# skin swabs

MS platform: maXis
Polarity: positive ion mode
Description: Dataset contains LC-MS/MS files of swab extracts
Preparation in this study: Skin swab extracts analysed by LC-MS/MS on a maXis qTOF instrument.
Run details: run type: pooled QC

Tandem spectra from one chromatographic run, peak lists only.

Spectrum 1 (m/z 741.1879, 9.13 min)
mz_values = [738.7274,505.1018,504.1097,503.1094,430.0888,429.0832,429.0235,415.0290,365.9433,359.0253,356.0726,355.0707,341.0174,326.9645,300.0635,299.0643,283.0578,282.0531,281.0472,267.9931,266.9999,265.0173,239.0884,235.0430,225.0469,149.0454,147.0598,87.0811];
intensity_values = [10.1,25.0,20.8,100.0,12.7,24.9,12.2,23.6,10.1,28.7,18.2,15.8,19.0,27.0,11.1,75.2,12.4,10.4,43.7,9.3,13.6,10.3,10.4,11.8,9.7,18.4,12.3,9.8];

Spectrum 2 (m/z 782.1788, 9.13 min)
mz_values = [782.1874,780.1841,778.6517,778.5724,670.4070,578.9875,554.4245,523.1382,522.3694,520.1348,483.1955,448.1080,447.1073,431.2855,374.0942,373.0829,357.0667,342.0107,325.2773,300.0516,281.0613,268.9978,226.0477,216.1201,165.9253,135.1139,117.0868,101.0942];
intensity_values = [100.0,9.8,10.7,10.4,11.4,9.9,8.3,8.8,7.9,7.6,10.5,8.3,18.2,7.8,14.6,11.9,10.5,11.4,9.7,7.9,7.8,11.8,9.4,9.1,12.3,8.8,9.8,11.7];

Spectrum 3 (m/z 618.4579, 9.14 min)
mz_values = [616.9532,612.3563,581.3995,540.0417,540.0041,408.3647,377.9708,331.9545,315.1743,291.2148,290.9292,281.8984,257.8290,233.1761,229.1198,227.9784,226.0988,206.8838,176.1328,175.1589,175.1329,174.1443,173.1528,173.1122,156.1399,117.0908,115.1098,102.0633];
intensity_values = [31.4,26.1,17.7,19.3,20.6,40.5,28.4,21.2,19.0,29.1,23.5,30.4,17.7,47.4,19.0,31.1,29.1,17.0,17.0,23.2,60.4,40.2,100.0,21.2,38.6,84.6,91.8,39.6];

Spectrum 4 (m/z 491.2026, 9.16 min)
mz_values = [489.2757,489.2329,488.3815,487.8091,478.0040,471.4177,457.0813,451.8055,396.9576,366.9352,321.2357,318.8038,288.0787,287.0818,286.1130,286.0684,245.1965,242.7988,229.1155,228.1199,226.1024,80.9503];
intensity_values = [4.3,4.4,7.5,9.0,5.7,10.2,7.8,11.5,10.5,6.2,8.0,6.6,23.3,14.7,13.8,8.7,14.4,12.5,7.5,100.0,13.0,13.5];

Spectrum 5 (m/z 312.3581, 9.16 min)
mz_values = [312.3616,295.1103,243.0671,237.1618,228.1183,141.0254,82.9424];
intensity_values = [100.0,18.4,8.0,9.3,27.1,13.9,13.9];

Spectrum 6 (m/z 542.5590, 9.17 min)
mz_values = [542.5652,540.4568,540.3775,539.5958,537.5723,527.1655,516.9954,507.2593,504.3650,501.9309,495.3353,483.0110,467.2694,441.2558,412.0252,329.3065,302.8592,298.3587,295.2929,288.2664,286.0761,277.0972,276.0529,239.1528,228.1192,186.1134,128.1516,115.1115];
intensity_values = [100.0,2.2,0.8,1.9,1.2,1.2,1.5,2.1,1.4,1.1,2.3,1.3,2.0,1.8,1.7,1.6,1.6,3.7,0.7,2.1,1.3,2.2,1.8,1.5,8.2,1.8,2.3,2.1];

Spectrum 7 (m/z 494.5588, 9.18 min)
mz_values = [494.5582,492.5401,492.3635,490.8031,489.8234,489.8042,478.4054,473.3163,449.1614,441.7962,378.0552,357.8195,350.2654,320.9469,318.7904,292.0774,288.0710,286.0813,274.8059,271.7969,267.1711,262.8589,240.2611,228.1192,221.9987,201.8614,199.8136,141.1472];
intensity_values = [100.0,54.9,20.1,16.0,20.4,21.9,14.7,21.1,14.4,17.5,13.9,12.9,12.1,11.3,24.2,19.8,15.5,14.2,16.2,14.2,18.0,17.8,14.7,73.7,20.4,12.4,19.1,22.7];

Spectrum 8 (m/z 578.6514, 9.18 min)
mz_values = [578.6576,576.4542,575.4195,574.1265,563.5272,562.5090,545.1526,545.0202,537.5405,535.5219,506.3464,460.4142,375.9290,374.0443,372.1836,335.9937,334.9964,326.3693,300.2769,298.3461,297.3460,296.2608,264.2777,228.1182,227.0240,214.1522,205.9947,171.1410];
intensity_values = [100.0,6.8,8.2,2.7,2.7,3.5,2.9,2.7,5.0,2.8,4.8,6.2,4.5,5.1,4.8,2.9,2.9,3.8,3.9,4.8,2.6,7.0,3.7,10.7,4.3,2.6,3.8,4.9];

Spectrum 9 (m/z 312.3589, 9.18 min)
mz_values = [312.3596,310.3516,310.3106,267.0817,262.0020,225.7875,223.1277,223.0912];
intensity_values = [100.0,4.4,6.6,5.4,9.9,4.9,11.2,7.6];

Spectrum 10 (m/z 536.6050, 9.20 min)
mz_values = [534.3990,533.4649,489.8544,489.8106,477.2843,453.7768,407.2869,363.7902,355.0870,321.7993,299.3042,290.7930,289.7824,283.2673,282.3365,282.2793,282.2477,281.2936,274.8001,262.8670,228.1316,201.7912,175.1352,173.8710,164.1536,118.0955,101.0583,98.9843];
intensity_values = [11.3,9.2,10.9,8.7,22.6,17.7,8.6,14.0,9.7,11.4,22.6,23.8,8.9,8.9,8.9,100.0,12.7,9.8,12.6,10.7,8.8,11.6,9.2,9.1,10.8,10.4,9.8,9.8];

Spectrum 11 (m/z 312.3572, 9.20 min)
mz_values = [312.3598,310.2936,286.9868,286.0695,284.1401,252.1566,228.1162,228.0901,127.1490];
intensity_values = [100.0,8.0,7.5,2.5,5.3,6.9,26.0,4.9,5.7];

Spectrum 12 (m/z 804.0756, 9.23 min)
mz_values = [546.3593,501.3616,485.3472,371.2388,359.2628,347.2802,330.2291,301.2106,297.9462,290.2389,289.2404,272.1906,269.7178,243.1773,233.1706,231.1952,231.1684,229.1180,228.1211,185.1330,175.1269,173.1533,159.1355,117.0901,116.1141,115.1104,101.0953,81.0294];
intensity_values = [9.3,6.9,8.4,10.3,14.3,11.7,18.5,8.1,6.7,8.0,27.7,8.2,7.5,21.9,13.4,16.1,8.1,8.8,20.7,7.5,22.3,100.0,7.2,39.7,14.7,52.8,8.4,7.9];
